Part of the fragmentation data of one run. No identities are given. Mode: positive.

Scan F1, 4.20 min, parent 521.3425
#mz  Intensity
184.0639  58
185.0746  5
502.3257  100
503.2864  92

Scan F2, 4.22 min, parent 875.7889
#mz  Intensity
575.4577  24
576.4748  53
577.4880  27
578.5411  40
601.5991  26
602.4799  100
604.5637  6
840.6354  11
857.6558  4
858.6492  91

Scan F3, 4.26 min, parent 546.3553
#mz  Intensity
184.0710  100
527.3062  7
528.3254  89
529.1823  53

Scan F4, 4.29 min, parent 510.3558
#mz  Intensity
184.0600  34
198.0491  27
492.2887  100

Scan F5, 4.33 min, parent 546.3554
#mz  Intensity
184.0623  82
528.3611  100
529.1907  70

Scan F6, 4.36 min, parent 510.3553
#mz  Intensity
184.0517  32
198.0466  21
492.2993  100

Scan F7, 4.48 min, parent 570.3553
#mz  Intensity
184.0533  28
552.2760  100
553.1937  14

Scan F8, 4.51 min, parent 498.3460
#mz  Intensity
184.0546  19
185.0134  9
186.0526  7
437.1824  11
480.3014  100

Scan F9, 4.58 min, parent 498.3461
#mz  Intensity
184.0464  17
185.0544  9
186.0226  7
437.1871  15
478.3325  4
480.3069  100

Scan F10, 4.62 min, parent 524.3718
#mz  Intensity
184.0664  90
505.3367  19
506.3220  100

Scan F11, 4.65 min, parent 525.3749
#mz  Intensity
184.0660  67
185.0478  17
506.3488  7
507.3218  100

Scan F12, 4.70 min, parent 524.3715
#mz  Intensity
184.0629  64
505.3445  10
506.2993  100

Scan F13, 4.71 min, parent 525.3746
#mz  Intensity
184.0533  57
185.0293  13
506.3331  20
507.3105  100

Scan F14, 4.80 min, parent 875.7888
#mz  Intensity
575.3796  39
576.4467  54
577.4268  14
578.3903  34
601.3642  33
602.4338  100
603.5577  6
604.5302  12
840.7086  7
857.7900  10
858.5856  91

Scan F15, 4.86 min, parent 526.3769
#mz  Intensity
184.0318  19
185.0622  9
186.0695  6
465.2032  20
508.3131  100

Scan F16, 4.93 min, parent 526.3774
#mz  Intensity
184.0493  18
185.0390  9
186.0381  5
465.2002  21
508.3166  100

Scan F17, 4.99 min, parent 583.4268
#mz  Intensity
524.3856  14
525.3021  100
548.1965  7
565.1258  11

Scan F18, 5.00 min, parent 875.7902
#mz  Intensity
575.4421  36
576.5184  45
577.5384  17
578.4581  33
601.4415  25
602.5083  60
604.4244  6
840.7633  8
858.5809  100

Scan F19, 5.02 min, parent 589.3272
#mz  Intensity
175.2282  9
277.2443  42
306.9527  26
329.0909  4
337.1818  4
350.0373  15
387.0376  10
393.1818  4
408.0444  10
411.0000  5
419.3987  11
477.2727  4
487.3236  12
497.3783  25
515.4067  12
517.1818  5
521.3081  10
528.5896  10
529.1584  30
530.7645  24
531.2980  100
542.8766  26
544.3633  17
546.0519  10
571.3151  92
572.0411  88

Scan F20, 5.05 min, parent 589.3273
#mz  Intensity
179.1705  9
249.0312  14
277.0436  6
347.2279  8
356.9448  6
373.2673  12
389.3247  8
411.1301  7
455.4652  13
507.6849  5
521.1389  15
527.3163  5
529.1572  9
530.2218  9
531.1057  100
538.8057  11
543.4113  7
553.0449  8
571.3094  73
572.0614  55

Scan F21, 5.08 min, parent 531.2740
#mz  Intensity
133.0638  49
151.1822  5
157.1843  5
199.1778  7
205.1664  5
220.1132  7
235.0870  100
237.1560  11
242.9724  34
261.0432  12
279.0622  13
307.0341  63
397.1010  39
411.0814  81
469.2771  5
487.2890  5
513.2312  7

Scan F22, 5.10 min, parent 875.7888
#mz  Intensity
575.4475  32
576.4256  68
577.4894  23
578.5262  61
601.4745  41
602.5166  99
604.4495  9
840.7520  35
858.1445  30
858.6871  100

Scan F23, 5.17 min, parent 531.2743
#mz  Intensity
133.0756  53
151.1554  5
157.0667  6
187.1700  4
199.1159  6
205.1572  6
220.2250  9
235.0971  100
237.2325  14
243.0035  29
261.1407  12
277.1276  6
279.0512  16
306.9652  63
397.1403  35
411.1026  87
469.3407  10
487.2303  7
513.2283  6

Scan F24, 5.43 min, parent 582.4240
#mz  Intensity
352.2879  6
402.2740  5
435.0492  4
436.4914  4
441.4256  18
470.8698  4
524.4023  100
525.3160  12
526.1377  81
564.3616  17

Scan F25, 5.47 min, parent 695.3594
#mz  Intensity
184.1349  84
307.3714  14
395.2645  38
397.3399  77
398.2157  31
407.3848  10
421.4093  72
422.1835  11
423.3937  26
425.1438  12
449.3956  20
457.9579  8
507.4070  7
519.5967  7
575.4253  100
576.1321  5
576.7285  19
603.6914  7
627.0509  7
636.5677  22
676.1340  7
677.6887  31
678.5057  33

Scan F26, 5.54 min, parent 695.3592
#mz  Intensity
184.1690  100
263.2915  9
395.2588  63
396.7682  4
397.2848  91
414.7778  4
421.3814  76
423.3053  31
440.2265  6
449.3709  8
451.2203  4
477.2614  8
505.3123  12
519.3194  5
545.6859  6
547.3249  4
573.4486  10
575.5189  67
627.2089  15
635.4971  5
636.4059  5
638.2224  4
659.2747  4
662.2839  23
663.3472  19
677.4041  12

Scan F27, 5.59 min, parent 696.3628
#mz  Intensity
184.1864  31
369.4379  13
394.2265  7
397.2793  17
416.1366  4
421.3097  20
422.3236  30
423.3558  42
424.4070  5
425.4016  16
450.4011  6
549.2339  5
576.5157  43
577.5076  23
580.4039  5
583.3134  7
610.6461  20
627.6600  24
628.3464  11
636.3751  10
637.1950  100
650.6337  5
663.4622  10
667.5826  5
678.5554  16
679.3243  22

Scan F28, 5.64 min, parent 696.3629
#mz  Intensity
184.1508  26
185.1748  9
283.1357  7
325.2292  12
375.3148  7
394.2281  10
397.3441  44
398.3768  14
399.3184  12
422.2329  7
423.3257  67
451.2386  5
549.4464  7
576.4201  23
577.3837  38
579.5966  5
605.5844  4
617.4174  6
622.3386  14
627.2117  16
628.1428  26
628.6780  11
636.4027  20
637.3771  100
653.6780  7
660.3523  11
663.4904  31
679.1351  21

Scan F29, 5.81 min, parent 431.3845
#mz  Intensity
131.1144  8
163.2137  11
173.1132  29
175.0668  11
181.1607  4
191.0912  8
193.1767  4
198.1448  7
209.1406  9
226.1371  9
227.0078  5
228.1190  27
243.8037  100
343.0411  6
385.1884  5

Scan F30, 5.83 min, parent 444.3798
#mz  Intensity
311.2239  100
325.3224  13
376.1908  46
385.8726  5
386.4466  5
398.1851  6
399.1325  14
427.1605  13

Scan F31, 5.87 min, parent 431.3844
#mz  Intensity
131.1243  9
149.1380  5
163.1274  11
173.1268  27
175.0360  12
191.1128  6
193.1822  4
198.1491  6
209.2030  11
226.1360  10
227.1222  6
228.1196  23
243.7984  100

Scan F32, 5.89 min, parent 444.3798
#mz  Intensity
166.9997  8
188.1402  45
307.8589  5
311.2737  73
325.2524  28
375.3194  6
376.3231  100
386.2675  7
399.1147  12
408.8130  11
426.3964  15
427.2077  22

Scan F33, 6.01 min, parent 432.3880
#mz  Intensity
131.1272  6
164.1329  7
173.1708  28
174.1136  17
175.0515  15
176.1798  6
181.2218  10
191.1859  7
192.1854  5
193.2156  6
209.2534  12
210.1321  6
226.1143  6
227.1266  12
228.1040  26
229.2366  30
243.8262  77
244.8224  100
343.9794  9
386.3218  6
387.1096  9
414.3977  7
417.2214  10

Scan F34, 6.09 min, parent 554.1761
#mz  Intensity
184.0627  23
185.0660  5
493.2816  6
535.3349  100
536.4067  16
537.2347  25

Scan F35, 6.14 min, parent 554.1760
#mz  Intensity
184.0716  24
185.1394  4
493.1721  5
535.3624  100
536.3924  15
537.2262  27

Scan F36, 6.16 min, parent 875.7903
#mz  Intensity
575.4176  39
576.3995  66
577.4385  27
578.4249  46
600.7326  5
601.4374  32
602.4266  93
604.6586  13
749.4045  5
816.0916  5
840.7032  19
858.7000  100

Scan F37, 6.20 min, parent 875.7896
#mz  Intensity
575.4705  19
576.4886  44
577.4998  30
578.4086  57
601.5272  39
602.3737  65
603.4769  10
806.9914  8
816.0261  5
840.5950  11
858.5709  100

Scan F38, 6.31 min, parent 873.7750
#mz  Intensity
575.5328  5
576.4424  24
599.4867  19
600.0839  13
600.6760  41
602.6346  4
613.3699  6
758.2966  12
838.7425  18
855.4439  5
856.6188  100

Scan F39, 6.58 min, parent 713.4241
#mz  Intensity
327.3673  10
439.4531  100
440.4119  11
467.3058  11
528.1313  7
551.4823  19
579.4446  10
631.5030  11
652.8074  7
654.2126  6
695.6686  5

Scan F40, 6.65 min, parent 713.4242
#mz  Intensity
439.4196  100
440.4153  21
467.2925  17
495.5416  9
551.6008  11
579.5900  5
632.2745  9
645.0545  9

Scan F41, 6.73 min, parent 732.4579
#mz  Intensity
184.1328  7
245.1329  7
367.3283  9
435.3678  46
437.4097  9
447.9424  8
546.9502  7
548.3165  6
562.2728  5
596.0369  9
599.6160  33
714.0368  7
714.8099  13
715.6362  100
724.1475  9

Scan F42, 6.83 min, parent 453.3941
#mz  Intensity
123.1060  42
165.0959  14
179.1222  9
183.0481  100
197.0241  88
367.2205  9
384.8846  5
395.1988  28
435.2892  10

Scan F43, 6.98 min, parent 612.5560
#mz  Intensity
268.7930  5
281.0498  11
283.2003  4
313.2909  36
314.2914  7
339.1912  26
341.2703  4
354.9600  68
356.0317  74
357.0718  100
357.9497  5
373.1086  9
416.8157  5
423.4436  7
437.4611  4
465.5592  7
467.2629  6
479.3080  7
577.5305  40
578.7978  7
594.3851  6
595.2313  57

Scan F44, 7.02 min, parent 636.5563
#mz  Intensity
184.1847  5
198.1491  28
337.2612  19
339.3558  25
500.1015  4
500.7200  8
601.4604  100
619.4998  51

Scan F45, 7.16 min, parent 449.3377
#mz  Intensity
165.0000  5
193.0457  10
225.0508  10
236.0918  100
250.2727  4
263.0909  4
265.3127  13
293.2727  5
296.2215  13
300.9091  4
309.1902  23
313.0995  25
343.4068  13
375.4546  5
380.8812  87
388.1311  12
389.0829  17
395.2727  4
403.4044  14
413.2727  6
417.3990  15
419.3636  4
431.4443  39
432.3636  6
432.9934  86
439.7602  11
440.9091  6

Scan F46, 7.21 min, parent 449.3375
#mz  Intensity
151.0401  9
165.0909  4
171.1961  29
193.1340  10
234.7679  13
236.0494  100
259.2727  5
270.1864  18
286.9490  11
297.0909  4
299.0909  4
300.3285  10
312.7812  49
320.9321  22
359.0510  14
366.8647  10
371.2727  4
375.1024  21
380.7950  68
388.2727  4
396.0909  4
402.9973  39
407.1389  9
431.4153  84

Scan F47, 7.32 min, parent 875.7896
#mz  Intensity
575.4979  36
576.4155  54
577.4937  30
578.5524  53
601.4600  51
602.4630  67
604.5329  6
807.2202  4
840.8849  12
858.7057  100

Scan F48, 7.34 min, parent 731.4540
#mz  Intensity
533.1818  5
594.9498  11
624.4324  100
662.4546  5
663.1432  12
686.2728  4
687.3087  33
713.3720  18
714.5915  13

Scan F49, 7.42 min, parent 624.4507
#mz  Intensity
168.0807  6
184.0586  100
185.0412  32
186.0338  18
359.1154  13
424.1330  32
581.1393  9

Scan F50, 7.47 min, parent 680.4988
#mz  Intensity
184.1723  14
221.2323  6
381.3312  14
383.3546  100
407.2788  67
409.4176  27
491.3188  38
547.4103  7
575.4376  8
578.7679  7
599.7690  14
617.0549  6
622.3174  87
645.1943  16
645.7318  17
648.4980  6
663.1713  13
663.7133  13

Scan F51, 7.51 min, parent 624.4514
#mz  Intensity
168.0715  6
184.0512  100
185.0520  38
186.0527  19
359.0343  9
424.2303  22
581.2827  7

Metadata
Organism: Mus musculus
MS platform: LTQ-FT Thermo Scientific
Preparation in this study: Lipid droplets isolated from mouse liver, lipids extracted, diluted 1:50 for TG and 1:3 for phospholipids; reverse-phase C18 UHPLC (Hypersil GOLD) with positive ESI on LTQ-FT Ultra.
Genotype: wild type
Treatment: fed high-fat diet
Method: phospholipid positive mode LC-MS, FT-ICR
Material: hepatocyte lipid droplets
Data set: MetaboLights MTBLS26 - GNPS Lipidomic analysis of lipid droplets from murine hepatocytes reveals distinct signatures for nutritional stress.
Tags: murine
